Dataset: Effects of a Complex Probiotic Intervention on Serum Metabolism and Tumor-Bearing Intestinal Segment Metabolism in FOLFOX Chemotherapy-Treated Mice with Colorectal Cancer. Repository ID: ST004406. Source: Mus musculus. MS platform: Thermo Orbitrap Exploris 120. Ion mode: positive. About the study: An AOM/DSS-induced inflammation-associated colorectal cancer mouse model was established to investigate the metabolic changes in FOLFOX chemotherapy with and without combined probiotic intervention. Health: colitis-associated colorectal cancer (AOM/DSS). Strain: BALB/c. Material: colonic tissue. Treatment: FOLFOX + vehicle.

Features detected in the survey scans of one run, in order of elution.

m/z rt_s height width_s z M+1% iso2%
248.088 240 2.4e5 3 - - -
137.983 241 6.3e5 4 - - -
252.977 241 5.6e5 3 - - -
292.942 241 1.6e5 4 - - -
350.932 241 1.5e5 3 - - -
366.909 241 1.3e5 3 - - -
276.964 241 1.3e5 4 - - -
220.916 241 1.1e5 4 - - -
273.906 242 1.2e5 4 - - -
565.138 242 1.1e5 4 - - -
294.836 242 2.9e5 5 - - -
218.975 242 2.8e5 6 - - -
204.086 242 2.2e5 3 - - -
240.906 242 2.1e5 4 - - -
174.886 242 1.7e5 5 - - -
363.105 242 1.6e5 2 - - -
280.858 242 1.2e5 5 - - -
256.880 242 9.3e4 4 - - -
150.112 243 1.4e6 24 - - -
262.888 243 1.2e6 4 - - -
276.119 243 1.2e6 3 - - -
278.862 243 9.9e5 4 - - -
262.103 243 7.9e5 4 - - -
158.912 243 7.7e5 7 - - -
226.084 243 7.6e5 4 - - -
128.070 243 5.3e5 66 - - -
247.129 243 4.2e5 3 - - -
398.811 243 4.0e5 4 - - -
233.113 243 3.4e5 3 - - -
202.997 243 3.2e5 7 - - -
381.115 243 3.1e5 2 - - -
272.088 243 2.7e5 4 - - -
300.844 243 2.1e5 4 - - -
249.108 243 2.0e5 4 - - -
284.870 243 1.7e5 4 - - -
414.785 243 1.6e5 3 - - -
191.066 243 1.6e5 7 - - -
219.097 243 1.3e5 2 - - -
341.182 243 1.3e5 4 - - -
89.034 243 1.3e5 24 - - -
264.884 243 1.1e5 3 - - -
154.074 244 8.4e5 6 - - -
164.920 244 7.4e5 5 - - -
176.103 244 5.3e5 6 - - -
180.894 244 4.5e5 5 - - -
430.193 244 4.4e5 3 - - -
159.076 244 2.5e5 10 - - -
278.160 244 2.0e5 4 - - -
196.868 244 1.7e5 5 - - -
418.205 244 1.6e5 3 - - -
397.208 244 1.5e5 5 - - -
433.205 244 1.2e5 4 - - -
120.011 244 1.2e5 25 - - -
133.133 244 1.1e5 6 - - -
249.119 244 1.0e5 7 - - -
411.745 244 9.9e4 6 - - -
157.083 245 7.0e5 9 - - -
363.187 245 3.7e5 3 - - -
203.102 245 3.4e5 4 - - -
300.203 245 2.4e5 13 - - -
221.113 245 2.2e5 5 - - -
261.119 245 2.1e5 3 - - -
318.177 245 1.4e5 5 - - -
414.246 245 1.2e5 6 - - -
199.969 245 1.0e5 4 - - -
246.156 245 1.2e6 7 1 8 22
348.070 245 1.0e6 6 1 10 -
289.162 245 7.7e5 5 1 10 -
285.119 245 4.8e5 10 1 12 -
91.050 245 4.1e5 22 - - -
335.074 245 2.4e5 3 - - -
359.156 245 2.1e5 3 - - -
292.114 245 2.1e5 4 - - -
271.104 245 1.9e5 10 - - -
156.964 245 1.9e5 6 - - -
351.159 245 1.8e5 9 - - -
143.081 245 1.4e5 36 - - -
370.052 245 1.2e5 7 - - -
178.945 245 1.2e5 6 - - -
151.116 245 9.6e4 24 - - -
388.230 245 9.2e4 7 - - -
112.087 246 6.3e5 21 - - -
346.041 246 2.2e5 5 - - -
276.166 246 1.5e5 8 - - -
284.135 246 1.0e5 23 - - -
359.204 246 1.0e5 9 - - -
243.109 246 9.5e4 25 - - -
250.645 247 6.9e5 4 2 20 -
341.096 247 3.9e5 3 - - -
324.059 247 3.6e5 6 - - -
319.114 247 3.5e5 3 - - -
214.969 247 2.3e5 6 - - -
133.097 247 1.6e5 16 - - -
112.050 247 1.6e5 25 - - -
128.953 247 1.5e5 23 - - -
211.192 247 1.5e5 33 - - -
78.956 247 1.5e5 27 - - -
270.120 247 9.6e4 22 - - -
230.943 247 9.2e4 7 - - -
213.098 248 2.6e5 24 - - -
361.183 248 1.1e5 7 - - -
317.193 248 9.1e5 7 1 12 -
180.088 248 5.5e5 3 - - -
212.043 248 2.8e5 3 - - -
289.187 248 1.7e5 4 - - -
416.226 248 1.1e5 7 - - -
315.080 249 5.6e5 4 - - -
262.151 249 5.4e5 10 - - -
331.045 249 2.9e5 4 - - -
475.263 249 2.6e5 4 - - -
238.135 249 1.8e5 4 - - -
293.098 249 1.5e5 4 - - -
568.141 249 1.2e5 4 - - -
313.064 250 6.8e5 3 - - -
568.185 250 5.9e5 4 1 24 -
291.082 250 3.4e5 3 - - -
489.115 250 3.0e5 3 - - -
546.203 250 2.4e5 6 - - -
563.230 250 2.3e5 4 - - -
184.958 250 1.7e5 8 - - -
584.159 250 1.6e5 4 - - -
345.213 250 1.6e5 8 - - -
432.220 250 1.3e5 4 - - -
270.169 250 1.1e5 6 - - -
170.092 251 9.9e5 38 - - -
146.165 251 6.8e5 23 - - -
174.135 251 5.6e5 8 - - -
107.967 251 2.8e5 25 - - -
274.990 251 2.8e5 10 - - -
144.927 251 1.5e5 25 - - -
104.992 251 1.4e5 26 - - -
342.166 251 1.4e5 3 - - -
364.065 251 1.1e5 7 - - -
186.099 251 9.4e4 7 - - -
156.087 251 9.2e4 14 - - -
322.070 251 1.2e6 4 1 11 -
303.178 251 9.7e5 5 1 11 -
261.156 251 8.2e5 4 - - -
247.094 251 7.2e5 7 1 11 -
361.079 251 5.3e5 4 - - -
339.097 251 3.9e5 4 - - -
345.071 251 2.4e5 5 - - -
204.087 251 2.1e5 7 - - -
404.226 251 1.8e5 10 - - -
290.964 251 1.7e5 10 - - -
377.053 251 1.5e5 3 - - -
191.139 251 1.5e5 30 - - -
247.004 251 1.3e5 24 - - -
374.215 252 4.3e5 10 1 16 -
177.123 252 2.8e5 23 - - -
476.247 252 1.6e5 3 - - -
447.068 252 1.5e5 3 - - -
343.234 252 1.5e5 7 - - -
357.225 252 1.3e5 10 - - -
346.027 252 1.0e5 7 - - -
356.076 253 3.9e5 3 - - -
378.058 253 1.4e5 3 - - -
428.177 253 1.0e5 4 - - -
349.054 254 3.9e5 7 - - -
371.036 254 2.2e5 7 - - -
259.092 254 2.0e5 3 - - -
156.948 254 1.2e5 22 - - -
331.198 254 1.0e5 7 - - -
123.941 254 9.9e4 24 - - -
275.171 254 4.8e5 9 - - -
308.102 254 3.7e5 4 - - -
324.046 254 3.4e5 7 - - -
134.966 254 2.6e5 24 - - -
262.140 254 2.0e5 7 - - -
302.064 254 1.9e5 5 - - -
375.199 254 1.4e5 4 - - -
172.922 254 1.1e5 22 - - -
407.229 254 1.1e5 6 - - -
160.901 254 1.0e5 25 - - -
343.209 255 6.4e5 11 1 16 -
284.053 255 4.5e5 5 - - -
263.087 255 3.3e5 4 - - -
285.069 255 9.9e4 3 - - -
340.020 255 9.2e4 7 - - -
289.162 256 7.8e5 5 - - -
140.093 256 3.3e5 14 - - -
503.258 256 1.3e5 3 - - -
390.211 256 1.3e5 7 - - -
180.978 256 9.5e4 27 - - -
72.081 256 7.9e5 30 - - -
89.107 256 6.5e5 27 - - -
314.121 256 5.7e5 6 1 11 -
299.085 256 4.4e5 4 - - -
156.149 256 3.3e5 32 - - -
346.208 256 2.6e5 7 - - -
397.256 256 2.3e5 6 - - -
484.117 256 1.8e5 3 - - -
315.059 256 1.3e5 5 - - -
150.940 256 1.2e5 23 - - -
653.112 256 1.2e5 3 - - -
321.068 256 1.1e5 3 - - -
145.133 256 9.2e4 25 - - -
272.172 257 5.7e5 8 1 12 -
249.072 257 1.9e5 3 - - -
276.155 258 8.6e5 4 1 10 -
246.181 258 1.2e5 10 - - -
340.081 258 9.7e4 4 - - -
298.137 258 9.7e4 4 - - -
345.680 258 9.4e4 4 - - -
200.953 259 3.9e5 6 - - -
428.037 259 3.8e5 13 1 14 -
324.059 259 3.6e5 6 - - -
216.927 259 1.8e5 6 - - -
346.041 259 1.6e5 6 - - -
450.019 259 1.3e5 10 - - -
204.134 260 5.6e5 7 - - -
289.125 260 1.5e5 26 - - -
382.214 260 1.1e5 4 - - -
156.084 260 9.2e4 31 - - -
313.029 261 1.9e5 6 - - -
219.005 261 1.6e5 7 - - -
574.809 261 1.5e5 4 2 61 -
332.193 261 1.2e5 7 - - -
264.144 261 9.9e4 4 - - -
273.037 261 9.9e4 7 - - -
386.047 262 9.0e4 5 - - -
291.130 262 1.4e6 4 1 10 -
223.082 262 3.4e5 16 - - -
364.065 262 2.1e5 7 - - -
313.112 262 2.0e5 4 - - -
122.081 263 1.2e6 33 - - -
329.193 263 9.5e5 8 1 13 -
176.122 263 7.5e5 32 - - -
262.176 263 4.8e5 5 - - -
261.156 263 2.9e5 4 - - -
376.194 263 1.3e5 7 - - -
157.074 263 1.1e5 32 - - -
110.071 264 6.4e5 32 - - -
175.109 264 1.0e5 33 - - -
271.152 265 1.5e6 4 2 29 -
149.128 265 5.8e5 4 - - -
488.258 265 2.4e5 5 - - -
541.298 265 2.0e5 4 1 33 -
457.252 265 1.2e5 7 - - -
390.198 265 1.1e5 3 - - -
283.019 266 1.3e6 5 1 7 -
305.001 266 6.4e5 6 - - -
320.975 266 4.3e5 5 - - -
261.037 266 3.7e5 8 - - -
243.026 266 3.2e5 10 - - -
278.063 266 2.5e5 6 - - -
225.016 266 2.4e5 6 - - -
298.993 266 2.3e5 6 - - -
402.979 266 1.3e5 7 - - -
127.039 266 1.0e5 5 - - -
427.095 267 1.1e6 18 1 16 7
449.078 267 3.0e5 10 1 19 -
419.225 267 1.5e5 5 - - -
207.005 267 1.1e5 5 - - -
198.135 268 1.5e5 5 - - -
518.269 268 1.3e5 4 - - -
346.690 268 1.0e5 4 - - -
399.145 268 5.2e5 15 1 18 -
291.659 268 2.6e5 4 - - -
314.669 268 2.0e5 4 - - -
182.081 268 1.1e5 36 - - -
315.203 269 2.2e5 18 - - -
144.102 269 1.4e5 3 - - -
223.075 269 1.3e5 26 - - -
244.165 270 3.3e5 8 - - -
426.246 270 1.6e5 6 - - -
424.038 270 1.4e5 7 - - -
276.168 270 1.3e5 8 - - -
213.626 270 1.1e5 7 - - -
402.056 270 2.0e5 8 - - -
214.640 270 1.7e5 19 - - -
417.733 270 1.1e5 4 - - -
338.076 270 1.0e5 5 - - -
302.164 271 5.6e5 4 2 27 -
185.990 271 4.3e5 8 - - -
301.187 271 2.2e5 7 - - -
321.923 271 1.4e5 10 - - -
498.254 271 1.4e5 6 2 53 -
445.248 271 1.3e5 4 2 35 -
164.008 272 9.8e5 8 - - -
283.045 272 5.7e5 6 - - -
305.027 272 4.2e5 6 - - -
201.964 272 3.1e5 9 - - -
283.967 272 2.6e5 8 - - -
179.982 272 2.0e5 8 - - -
327.009 272 1.9e5 6 - - -
305.949 272 1.8e5 8 - - -
304.162 272 1.5e5 8 - - -
321.952 272 1.4e5 10 - - -
299.941 272 1.2e5 7 - - -
605.310 273 3.4e5 6 2 63 -
220.004 273 2.1e5 8 - - -
150.058 273 1.7e5 75 - - -
208.652 273 1.4e5 22 - - -
1019.119 273 1.2e5 7 - - -
410.725 273 1.1e5 6 - - -
1018.977 273 1.1e5 5 - - -
290.100 274 1.0e6 9 1 10 -
350.067 274 9.3e5 8 - - -
206.631 274 1.2e5 6 - - -
247.094 275 1.1e6 19 1 11 -
635.142 275 6.7e5 7 1 27 -
315.080 275 4.0e5 19 - - -
681.048 275 2.3e5 3 3 103 -
509.607 275 1.8e5 3 3 95 -
669.080 275 1.7e5 7 - - -
556.138 275 1.6e5 7 - - -
754.179 275 1.5e5 3 - - -
307.083 275 1.2e5 4 - - -
433.562 275 1.1e5 6 - - -
174.112 275 1.0e5 14 - - -
657.123 275 9.9e4 4 - - -
185.070 275 3.0e5 4 - - -
651.115 275 2.1e5 5 1 31 -
671.044 275 2.1e5 3 3 142 -
218.984 275 2.0e5 54 - - -
262.153 275 1.9e5 8 - - -
455.241 275 1.8e5 3 - - -
601.335 275 1.6e5 7 - - -
208.118 275 1.6e5 96 - - -
368.077 275 1.4e5 10 - - -
401.918 275 1.3e5 14 - - -
389.105 275 9.5e4 8 - - -
299.970 275 9.2e4 11 - - -
457.259 276 3.5e5 4 2 50 -
276.155 276 2.2e5 17 - - -
351.069 276 1.1e5 8 - - -
315.700 276 1.1e5 3 - - -
392.114 276 9.5e4 5 - - -
184.090 277 5.8e5 7 - - -
243.151 277 3.6e5 31 - - -
203.007 277 2.6e5 46 - - -
325.092 277 1.8e5 7 - - -
249.108 277 1.7e5 42 - - -
273.174 277 1.2e5 3 - - -
412.750 277 9.7e4 14 - - -
222.029 277 9.7e5 7 - - -
347.074 277 3.0e5 7 - - -
524.958 277 2.9e5 3 - - -
334.054 277 1.8e5 9 - - -
284.032 277 1.2e5 7 - - -
394.087 277 1.1e5 4 - - -
326.014 278 5.5e5 8 - - -
348.680 278 2.1e5 4 - - -
98.985 278 1.6e5 4 - - -
340.028 279 1.3e6 9 1 13 -
185.071 279 8.7e5 7 - - -
618.355 279 6.1e5 3 3 106 -
342.016 279 3.9e5 7 - - -
125.000 279 2.9e5 7 - - -
487.099 279 1.9e5 5 - - -
307.180 279 1.8e5 13 - - -
992.801 279 1.8e5 7 - - -
337.143 279 1.7e5 43 - - -
389.121 279 1.6e5 5 - - -
440.243 279 1.6e5 3 - - -
366.053 279 1.3e5 7 - - -
202.977 279 1.1e5 6 - - -
286.087 279 1.2e6 9 1 11 -
304.032 279 3.9e5 8 - - -
363.999 279 3.6e5 7 - - -
341.989 279 2.4e5 9 - - -
352.064 279 2.4e5 9 - - -
443.965 279 1.8e5 8 - - -
304.098 279 1.6e5 7 - - -
882.379 279 1.6e5 6 3 89 -
203.160 279 1.5e5 16 - - -
499.973 279 1.4e5 7 - - -
142.035 279 1.4e5 72 - - -
418.005 279 1.1e5 9 - - -
158.128 280 1.9e5 21 - - -
412.248 280 1.8e5 23 - - -
382.075 280 1.6e5 7 - - -
423.992 280 1.6e5 6 - - -
749.711 280 1.3e5 20 3 87 -
294.101 280 9.7e4 16 - - -
180.102 280 9.1e4 67 - - -
204.147 281 3.2e5 21 - - -
380.858 281 2.7e5 31 - - -
308.680 281 2.2e5 3 - - -
345.078 281 2.2e5 5 - - -
521.970 281 1.7e5 7 - - -
556.820 281 1.4e5 11 2 81 -
300.984 281 1.3e5 22 - - -
430.862 281 9.9e4 11 - - -
414.884 281 1.5e5 13 - - -
184.005 281 1.5e5 12 - - -
992.676 281 1.1e5 11 - - -
236.096 281 1.1e5 41 - - -
375.224 282 5.3e5 3 - - -
357.934 282 2.3e5 16 - - -
655.936 282 1.4e5 4 - - -
882.601 282 1.3e5 7 - - -
332.885 282 1.2e5 18 - - -
437.261 283 3.4e5 3 - - -
222.001 283 2.2e5 45 - - -
275.934 283 2.1e5 37 - - -
396.832 283 1.8e5 32 - - -
379.916 283 1.3e5 32 - - -
474.754 283 1.1e5 3 - - -
